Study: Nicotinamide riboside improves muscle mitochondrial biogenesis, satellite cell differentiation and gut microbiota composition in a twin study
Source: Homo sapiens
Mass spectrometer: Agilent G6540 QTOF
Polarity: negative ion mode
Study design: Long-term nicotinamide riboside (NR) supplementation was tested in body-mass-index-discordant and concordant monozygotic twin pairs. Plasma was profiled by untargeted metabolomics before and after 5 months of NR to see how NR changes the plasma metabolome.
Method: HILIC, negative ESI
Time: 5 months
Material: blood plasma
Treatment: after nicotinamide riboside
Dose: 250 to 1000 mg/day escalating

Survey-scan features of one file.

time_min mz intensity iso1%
5.33 176.998 9.6e2 -
5.33 192.990 9.5e2 -
5.33 417.000 9.4e2 -
5.33 316.988 9.3e2 -
5.33 530.995 8.6e2 -
5.33 240.990 8.4e2 -
5.33 597.003 8.4e2 -
5.33 594.992 8.1e2 -
5.34 522.999 1.1e3 -
5.34 446.997 1.0e3 -
5.34 742.998 9.7e2 -
5.34 633.002 8.9e2 -
5.34 354.993 8.9e2 -
5.34 502.997 8.8e2 -
5.34 321.004 8.4e2 -
5.34 491.000 8.4e2 -
5.34 444.993 8.0e2 -
5.35 208.985 1.0e3 -
5.35 520.998 8.7e2 -
5.35 529.000 8.6e2 -
5.35 412.996 8.6e2 -
5.35 513.001 8.4e2 -
5.35 620.998 8.0e2 -
5.36 368.997 1.0e3 -
5.36 552.996 9.7e2 -
5.36 550.997 9.6e2 -
5.36 599.004 9.1e2 -
5.37 94.995 1.2e3 -
5.37 302.989 8.8e2 -
5.37 616.999 8.7e2 -
5.37 436.993 8.7e2 -
5.37 709.002 8.4e2 -
5.37 366.998 8.2e2 -
5.37 748.995 8.2e2 -
5.37 236.980 8.0e2 -
5.37 687.001 8.0e2 -
5.37 236.996 7.9e2 -
5.38 180.973 1.1e3 -
5.38 625.001 9.6e2 -
5.38 564.992 9.6e2 -
5.38 404.997 9.5e2 -
5.38 131.035 9.1e2 -
5.38 556.996 8.4e2 -
5.39 59.014 1.2e3 -
5.39 490.994 1.0e3 -
5.39 683.004 8.4e2 -
5.40 300.995 1.1e3 -
5.40 292.986 9.9e2 -
5.40 298.991 8.7e2 -
5.40 342.988 8.6e2 -
5.40 380.999 8.3e2 -
5.40 765.011 8.0e2 -
5.41 218.989 1.1e3 -
5.41 356.989 9.8e2 -
5.41 420.995 9.7e2 -
5.41 280.987 9.5e2 -
5.41 406.996 9.3e2 -
5.41 370.998 8.9e2 -
5.41 398.993 8.4e2 -
5.41 448.996 8.2e2 -
5.41 544.985 8.0e2 -
5.42 500.994 1.1e3 -
5.42 416.999 1.1e3 -
5.42 644.994 9.9e2 -
5.42 480.995 8.4e2 -
5.43 61.988 1.2e3 -
5.43 71.014 1.2e3 -
5.43 341.000 1.1e3 -
5.43 533.008 9.3e2 -
5.43 430.993 8.9e2 -
5.43 526.996 8.6e2 -
5.43 581.004 8.2e2 -
5.43 403.000 8.0e2 -
5.44 101.024 1.2e3 -
5.44 444.983 1.1e3 -
5.44 426.985 1.1e3 -
5.44 368.111 9.8e2 -
5.44 489.000 9.1e2 -
5.44 630.993 9.0e2 -
5.44 462.998 8.4e2 -
5.44 307.084 8.0e2 -
5.44 869.009 8.0e2 -
5.45 400.994 1.1e3 -
5.45 149.045 1.1e3 -
5.45 421.001 1.0e3 -
5.45 262.994 9.7e2 -
5.45 380.989 8.7e2 -
5.45 396.996 8.4e2 -
5.45 557.002 8.0e2 -
5.46 180.974 1.2e3 -
5.46 368.994 1.0e3 -
5.46 470.996 9.9e2 -
5.46 382.995 8.0e2 -
5.47 505.002 8.8e2 -
5.47 622.995 8.5e2 -
5.48 256.987 9.7e2 -
5.48 360.995 9.6e2 -
5.48 614.996 8.6e2 -
5.48 437.001 8.4e2 -
5.50 288.994 1.0e3 -
5.50 298.995 8.9e2 -
5.50 252.994 8.2e2 -
5.51 666.994 8.2e2 -
5.52 506.987 8.5e2 -
5.52 406.993 8.3e2 -
5.52 553.005 7.9e2 -
5.53 584.997 9.3e2 -
5.53 338.995 9.3e2 -
5.53 583.001 8.5e2 -
5.54 412.996 8.7e2 -
5.55 356.996 9.0e2 -
5.56 478.996 8.6e2 -
5.58 534.999 9.3e2 -
5.59 344.986 1.0e3 -
5.59 422.990 8.1e2 -
5.60 664.992 8.2e2 -
5.62 400.988 9.5e2 -
5.63 452.925 1.3e3 -
5.63 384.936 1.1e3 -
5.63 330.999 8.4e2 -
5.64 406.995 9.3e2 -
5.65 350.994 9.4e2 -
5.67 438.995 1.0e3 -
5.67 386.993 9.5e2 -
5.67 456.993 9.1e2 -
5.68 318.985 1.2e3 -
5.68 540.993 8.7e2 -
5.68 566.994 8.1e2 -
5.68 697.004 8.0e2 -
5.69 340.999 9.3e2 -
5.70 368.987 1.0e3 -
5.70 654.997 8.4e2 -
5.70 669.002 8.2e2 -
5.71 485.000 1.0e3 -
5.71 342.987 8.6e2 -
5.72 350.990 1.0e3 -
5.72 396.993 7.9e2 -
5.73 438.996 1.0e3 -
5.73 458.992 9.1e2 -
5.74 460.996 9.6e2 -
5.74 769.005 8.3e2 -
5.75 470.995 1.1e3 -
5.75 581.002 8.6e2 -
5.76 536.999 8.8e2 -
5.76 672.991 8.1e2 -
5.77 494.993 9.1e2 -
5.77 572.999 8.3e2 -
5.78 499.000 9.3e2 -
5.78 564.996 9.2e2 -
5.78 432.995 8.9e2 -
5.78 298.995 8.7e2 -
5.78 606.998 8.2e2 -
5.78 579.002 8.1e2 -
5.78 620.996 8.1e2 -
5.78 259.000 8.0e2 -
5.79 308.998 1.0e3 -
5.79 550.995 9.4e2 -
5.79 701.003 9.4e2 -
5.79 554.997 9.1e2 -
5.79 613.001 8.9e2 -
5.79 434.995 8.7e2 -
5.79 490.998 8.6e2 -
5.79 134.865 8.5e2 -
5.79 661.003 8.4e2 -
5.79 472.996 8.4e2 -
5.79 615.002 8.3e2 -
5.79 486.999 8.1e2 -
5.79 515.001 8.1e2 -
5.80 418.995 1.2e3 -
5.80 647.001 1.0e3 -
5.80 406.997 9.3e2 -
5.80 713.002 8.6e2 -
5.80 402.989 8.4e2 -
5.80 524.993 8.1e2 -
5.80 586.999 8.0e2 -
5.80 430.996 8.0e2 -
5.81 344.984 1.2e3 -
5.81 390.998 1.1e3 -
5.81 513.000 9.1e2 -
5.81 352.993 8.7e2 -
5.81 635.002 8.1e2 -
5.82 546.999 9.0e2 -
5.82 332.998 8.4e2 -
5.83 326.988 1.2e3 -
5.83 307.000 8.3e2 -
5.83 743.005 8.0e2 -
5.83 634.997 7.9e2 -
5.83 526.992 7.9e2 -
5.85 504.999 9.7e2 -
5.85 518.991 9.3e2 -
5.85 370.997 8.4e2 -
5.86 466.995 8.6e2 -
5.88 480.998 9.2e2 -
5.88 671.007 8.0e2 -
5.89 571.001 8.8e2 -
5.90 453.001 8.9e2 -
5.90 420.998 8.6e2 -
5.90 386.990 8.4e2 -
5.91 637.000 1.0e3 -
5.91 440.992 8.5e2 -
5.91 380.998 8.5e2 -
5.93 336.991 1.0e3 -
5.93 392.989 9.5e2 -
5.93 556.997 8.0e2 -
5.93 262.993 8.0e2 -
5.93 300.994 7.9e2 -
5.94 487.001 9.8e2 -
5.94 368.991 9.5e2 -
5.94 577.000 8.2e2 -
5.95 268.987 1.0e3 -
5.95 356.994 1.0e3 -
5.95 135.030 9.7e2 -
5.95 466.997 8.8e2 -
5.95 639.004 8.4e2 -
5.95 296.997 8.2e2 -
5.96 406.994 1.0e3 -
5.96 600.997 8.7e2 -
5.96 481.003 8.6e2 -
5.97 502.994 8.5e2 -
5.97 350.999 8.2e2 -
5.98 314.991 9.4e2 -
5.98 404.994 8.4e2 -
5.99 628.995 8.4e2 -
5.99 422.999 8.3e2 -
6.00 454.997 9.0e2 -
6.00 538.996 8.7e2 -
6.02 318.989 1.0e3 -
6.02 488.996 1.0e3 -
6.02 340.998 9.7e2 -
6.02 352.987 9.7e2 -
6.02 549.001 9.1e2 -
6.03 482.995 8.4e2 -
6.04 625.004 8.7e2 -
6.04 699.005 8.3e2 -
6.04 478.996 8.1e2 -
6.04 338.997 8.1e2 -
6.05 440.996 9.0e2 -
6.05 392.992 8.4e2 -
6.05 444.999 8.4e2 -
6.05 622.998 8.0e2 -
6.06 430.998 8.9e2 -
6.06 292.986 8.6e2 -
6.06 531.002 8.2e2 -
6.06 685.002 8.1e2 -
6.06 534.992 8.0e2 -
6.07 268.990 1.0e3 -
6.07 524.998 8.0e2 -
6.07 786.996 8.0e2 -
6.07 779.006 7.9e2 -
6.08 606.995 9.5e2 -
6.08 259.002 8.7e2 -
6.08 644.997 8.5e2 -
6.08 618.999 8.3e2 -
6.08 296.996 8.1e2 -
6.09 396.994 1.0e3 -
6.09 651.002 8.0e2 -
6.10 671.007 8.0e2 -
6.10 610.997 7.9e2 -
6.11 244.987 1.2e3 -
6.11 456.998 8.3e2 -
6.12 300.993 8.2e2 -
6.12 617.001 8.0e2 -
6.13 218.989 1.1e3 -
6.13 394.986 8.9e2 -
6.14 268.987 8.9e2 -
6.14 533.002 8.5e2 -
6.15 316.984 1.0e3 -
6.15 505.001 8.1e2 -
6.16 513.005 7.9e2 -
6.17 589.000 1.0e3 -
6.17 398.994 9.4e2 -
6.17 566.999 9.0e2 -
6.17 464.998 8.3e2 -
6.17 568.999 8.0e2 -
6.18 424.992 8.8e2 -
6.19 598.999 9.1e2 -
6.19 552.996 8.7e2 -
6.19 448.999 8.2e2 -
6.20 731.005 9.3e2 -
6.20 557.000 8.6e2 -
6.20 596.998 8.1e2 -
6.21 274.995 9.2e2 -
6.21 306.998 9.0e2 -
6.22 573.001 1.2e3 -
6.22 522.996 9.4e2 -
6.22 356.991 9.3e2 -
6.22 426.992 8.0e2 -
6.23 594.997 9.3e2 -
6.23 632.997 8.5e2 -
6.24 629.000 8.5e2 -
6.25 308.998 1.2e3 -
6.25 482.993 9.5e2 -
6.25 458.990 9.4e2 -
6.25 344.986 9.3e2 -
6.25 405.000 9.0e2 -
6.25 727.007 8.3e2 -
6.25 386.997 8.3e2 -
6.25 346.998 8.1e2 -
6.25 665.002 8.1e2 -
6.26 324.993 9.7e2 -
6.26 250.996 9.5e2 -
6.26 339.001 9.4e2 -
6.26 336.996 9.2e2 -
6.26 226.995 9.0e2 -
6.26 529.000 8.5e2 -
6.26 655.000 8.4e2 -
6.26 551.000 8.3e2 -
6.26 478.995 8.2e2 -
6.27 450.996 1.2e3 -
6.27 350.992 1.1e3 -
6.27 281.037 1.0e3 -
6.27 170.991 9.9e2 -
6.27 490.994 8.8e2 -
6.27 342.996 8.4e2 -
6.27 332.999 8.3e2 -
6.27 220.987 8.1e2 -
6.27 602.998 8.1e2 -
6.27 473.002 8.1e2 -
6.28 400.996 9.9e2 -
6.28 565.000 9.6e2 -
6.28 487.000 9.5e2 -
6.28 518.997 9.5e2 -
6.28 396.999 8.7e2 -
6.28 300.996 8.4e2 -
6.28 372.996 8.0e2 -
6.28 771.009 8.0e2 -
6.29 422.997 9.5e2 -
6.29 606.998 9.1e2 -
6.29 228.991 8.8e2 -
6.29 417.000 8.6e2 -
6.29 508.994 8.4e2 -
6.30 507.004 8.8e2 -
6.30 442.993 8.3e2 -
6.30 725.000 7.9e2 -
6.31 392.991 1.0e3 -
6.31 104.035 9.2e2 -
6.31 318.992 8.6e2 -
6.31 436.994 8.4e2 -
6.31 500.993 8.3e2 -
6.31 268.985 8.2e2 -
6.32 500.999 1.0e3 -
6.32 418.997 9.8e2 -
6.32 314.990 8.1e2 -
6.33 558.997 1.0e3 -
6.33 456.991 9.4e2 -
6.33 546.996 8.8e2 -
6.33 581.001 8.7e2 -
6.34 619.000 8.0e2 -
6.35 394.986 9.2e2 -
6.35 498.999 9.0e2 -
6.35 396.994 8.3e2 -
6.35 631.000 8.3e2 -
6.35 605.001 8.0e2 -
6.36 376.991 9.0e2 -
6.36 734.999 8.5e2 -
6.36 476.997 7.9e2 -
6.38 713.995 8.1e2 -
6.40 1405.013 1.3e3 39
6.40 300.993 1.0e3 -
6.40 291.084 1.0e3 -
6.40 378.990 8.5e2 -
6.41 555.005 8.1e2 -
6.42 636.999 8.7e2 -
6.42 470.997 8.6e2 -
6.42 388.996 8.6e2 -
6.42 382.992 8.1e2 -
6.43 1382.025 9.7e2 -
6.44 1057.998 1.0e3 -
6.44 597.002 9.0e2 -
6.44 446.996 8.4e2 -
6.44 537.006 8.3e2 -
6.44 1080.987 8.2e2 -
6.45 370.993 9.5e2 -
6.45 693.010 9.0e2 -
6.46 374.990 1.0e3 -
6.47 356.995 1.1e3 -
6.47 268.988 9.4e2 -
6.47 566.998 8.7e2 -
6.47 609.008 8.7e2 -
6.47 312.991 8.0e2 -
6.47 715.005 7.9e2 -
6.48 711.990 1.2e3 -
6.48 714.000 7.9e2 -
6.49 441.001 9.1e2 -
6.49 525.001 9.0e2 -
6.49 300.996 8.3e2 -
6.49 661.000 8.2e2 -
6.50 648.999 9.1e2 -
6.50 620.997 9.0e2 -
6.50 592.998 8.4e2 -
6.50 514.993 7.9e2 -
6.51 352.990 9.9e2 -
6.51 458.994 9.3e2 -
6.51 542.081 9.1e2 -
6.51 424.994 8.9e2 -
6.51 340.995 8.8e2 -
6.51 540.994 8.5e2 -
6.51 499.004 8.2e2 -
6.52 174.089 1.2e3 -
6.52 348.996 7.9e2 -
